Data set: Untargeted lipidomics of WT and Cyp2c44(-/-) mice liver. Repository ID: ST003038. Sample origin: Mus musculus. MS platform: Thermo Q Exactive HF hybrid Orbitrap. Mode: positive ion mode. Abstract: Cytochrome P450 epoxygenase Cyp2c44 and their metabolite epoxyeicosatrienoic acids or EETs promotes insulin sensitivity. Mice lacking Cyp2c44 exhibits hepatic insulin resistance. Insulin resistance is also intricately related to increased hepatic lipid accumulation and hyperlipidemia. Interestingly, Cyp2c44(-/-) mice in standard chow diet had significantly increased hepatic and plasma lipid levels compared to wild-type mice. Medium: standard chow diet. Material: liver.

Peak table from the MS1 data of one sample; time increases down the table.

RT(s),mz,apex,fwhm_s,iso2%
117,260.1857,2.5e6,9,-
117,290.2325,1.4e6,4,-
117,526.2847,4.7e6,5,-
117,488.2847,4.2e6,26,-
118,378.2486,4.6e6,33,-
118,348.2187,2.8e6,6,-
118,270.2065,1.7e6,6,-
118,519.3160,1.1e6,15,-
119,290.1962,1.0e7,6,-
119,358.2586,6.0e6,6,-
119,341.2322,5.3e6,5,-
120,548.3058,3.3e6,29,-
120,506.2599,3.0e6,36,-
120,348.2377,2.4e6,26,-
120,370.2582,2.2e6,12,-
120,405.2481,1.6e6,8,-
120,552.3018,1.2e6,33,-
120,364.2221,1.1e6,9,-
121,416.2638,7.5e6,27,-
121,330.2275,7.4e6,17,-
121,492.2798,6.2e6,37,-
121,490.3003,5.8e6,21,-
121,344.2430,5.2e6,22,-
121,460.2900,4.9e6,45,-
121,386.2533,4.8e6,41,-
121,510.2904,4.1e6,6,-
121,369.2270,3.4e6,42,-
121,474.3055,3.4e6,23,-
121,534.3267,3.4e6,34,-
121,472.2899,3.4e6,23,-
121,388.2690,3.4e6,24,-
121,327.2166,3.3e6,24,-
121,532.3110,3.3e6,53,-
121,550.3217,3.3e6,61,-
121,319.2267,2.9e6,4,-
121,386.2899,2.8e6,7,-
121,332.2429,2.8e6,20,-
121,442.2426,2.8e6,6,-
121,402.2849,2.7e6,29,-
121,516.3159,2.7e6,34,-
121,546.3263,2.7e6,25,-
121,430.2792,2.6e6,31,-
121,309.2060,2.6e6,41,-
121,387.2376,2.5e6,9,-
121,566.3177,2.5e6,30,-
121,383.2426,2.4e6,48,-
121,562.3219,2.3e6,35,-
121,518.3311,2.3e6,13,-
121,502.2999,2.3e6,31,39
121,606.3483,2.2e6,24,-
121,442.2790,2.1e6,37,-
121,530.3313,2.1e6,18,-
121,353.2322,2.1e6,60,-
121,460.3266,2.1e6,9,-
121,520.3105,2.0e6,37,-
121,564.3378,2.0e6,29,-
121,492.3155,2.0e6,27,-
121,443.2630,2.0e6,29,-
121,608.3640,1.9e6,17,-
121,552.3372,1.8e6,24,-
121,504.3150,1.8e6,29,-
121,445.2792,1.8e6,13,-
121,385.2583,1.7e6,11,-
121,584.3300,1.7e6,10,-
121,544.3109,1.7e6,28,-
121,536.3059,1.7e6,41,-
121,414.2843,1.6e6,31,-
121,592.3693,1.6e6,7,-
121,604.3327,1.6e6,40,-
121,401.2530,1.6e6,29,-
121,576.3376,1.6e6,31,-
121,488.3197,1.6e6,20,-
121,514.2999,1.5e6,37,-
121,442.3156,1.5e6,6,-
121,486.3049,1.5e6,26,-
121,624.3599,1.5e6,24,-
121,500.3208,1.4e6,47,-
121,574.3592,1.4e6,14,-
121,620.3645,1.4e6,25,-
121,588.3378,1.4e6,40,-
121,536.3413,1.4e6,10,-
121,456.2948,1.4e6,43,-
121,592.3327,1.4e6,38,-
121,604.3690,1.3e6,18,-
121,528.3161,1.3e6,19,-
121,355.2481,1.3e6,10,-
121,439.2703,1.3e6,29,-
121,664.3911,1.3e6,14,-
121,406.2797,1.3e6,20,-
121,572.3429,1.3e6,36,-
121,410.2539,1.3e6,5,-
121,472.3264,1.2e6,7,-
121,588.3719,1.2e6,5,-
121,459.2950,1.2e6,11,-
121,662.3754,1.2e6,18,-
121,618.3493,1.2e6,29,-
121,602.3531,1.2e6,16,-
121,457.2790,1.2e6,22,-
121,501.3052,1.1e6,20,-
121,558.3268,1.1e6,22,-
121,646.3806,1.1e6,11,-
121,376.2691,1.1e6,15,-
121,620.3288,1.1e6,27,-
121,680.3858,1.1e6,13,-
121,648.3968,1.0e6,5,-
122,343.2117,4.3e6,5,-
122,313.2010,4.3e6,20,-
122,295.1904,3.8e6,42,-
122,333.2060,3.8e6,4,-
122,316.2482,3.4e6,5,-
122,416.3000,3.3e6,5,-
122,422.2750,3.3e6,6,-
122,478.3006,3.3e6,30,-
122,285.2060,3.3e6,6,-
122,351.2163,2.9e6,26,-
122,365.2329,2.9e6,11,-
122,444.2949,2.8e6,33,-
122,346.2586,2.7e6,9,-
122,311.2217,2.7e6,35,-
122,374.2899,2.6e6,8,-
122,384.2368,2.6e6,39,-
122,458.3106,2.6e6,10,-
122,548.3421,2.5e6,16,-
122,299.2218,2.5e6,5,-
122,335.2215,2.5e6,5,-
122,477.2688,2.1e6,9,-
122,462.3058,2.0e6,45,-
122,590.3539,1.9e6,37,-
122,432.2948,1.9e6,13,-
122,302.2326,1.9e6,21,-
122,425.2526,1.9e6,49,-
122,267.1955,1.8e6,16,-
122,404.3004,1.7e6,3,-
122,281.2111,1.7e6,7,-
122,448.2901,1.7e6,37,-
122,446.3106,1.7e6,9,-
122,532.3464,1.7e6,13,-
122,476.3208,1.7e6,11,-
122,371.2427,1.7e6,11,-
122,427.2684,1.6e6,13,-
122,367.2478,1.6e6,17,-
122,463.2899,1.6e6,5,-
122,430.3159,1.6e6,58,-
122,329.2323,1.5e6,13,-
122,502.3358,1.4e6,10,-
122,384.2739,1.3e6,14,-
122,560.3432,1.3e6,18,-
122,516.3513,1.3e6,7,-
122,239.2005,1.3e6,5,-
122,390.2853,1.2e6,6,-
122,279.1954,1.2e6,54,-
122,441.2840,1.2e6,11,-
122,574.3216,1.2e6,44,-
122,409.2580,1.2e6,63,-
122,369.2632,1.2e6,6,-
122,514.3361,1.1e6,41,-
122,397.2583,1.1e6,14,-
122,420.2943,1.1e6,9,-
122,436.2902,1.1e6,18,-
122,428.3000,1.1e6,78,-
122,503.3211,1.1e6,6,-
122,392.2644,1.1e6,24,-
122,485.2734,1.1e6,6,-
123,419.2274,2.2e6,7,-
123,327.2530,1.3e6,5,-
124,272.2220,9.0e6,7,-
124,237.1849,5.3e6,7,-
124,441.2091,1.3e6,8,-
124,300.2533,1.2e6,7,-
125,328.2481,2.4e6,31,-
125,277.1434,1.5e6,11,-
125,457.1830,1.0e6,8,-
128,269.2112,1.7e6,52,-
133,310.2012,1.4e6,9,-
134,326.1962,1.9e6,10,-
134,352.1967,1.5e6,9,-
134,213.1848,1.3e6,9,-
134,520.2921,1.1e6,13,-
134,399.1414,2.6e6,8,-
134,383.1675,1.2e6,8,-
135,237.1485,3.9e6,9,-
135,219.1380,3.5e6,8,-
136,494.2595,1.9e6,14,-
136,345.1909,1.9e6,9,-
136,461.2740,1.5e6,11,-
137,323.2217,1.6e6,11,-
139,330.2639,1.0e7,11,-
139,432.2381,2.6e6,11,-
139,305.1745,1.5e6,8,-
139,249.2061,1.5e6,8,-
139,415.2112,1.2e6,11,-
139,286.2378,1.2e6,55,-
140,313.2373,9.0e6,11,-
140,274.2740,8.1e6,9,-
140,228.1959,1.4e6,12,-
141,320.2068,5.4e6,9,-
143,316.2483,3.4e6,11,-
143,577.2806,1.9e6,14,-
143,225.1849,1.4e6,16,-
144,340.2117,2.9e6,8,-
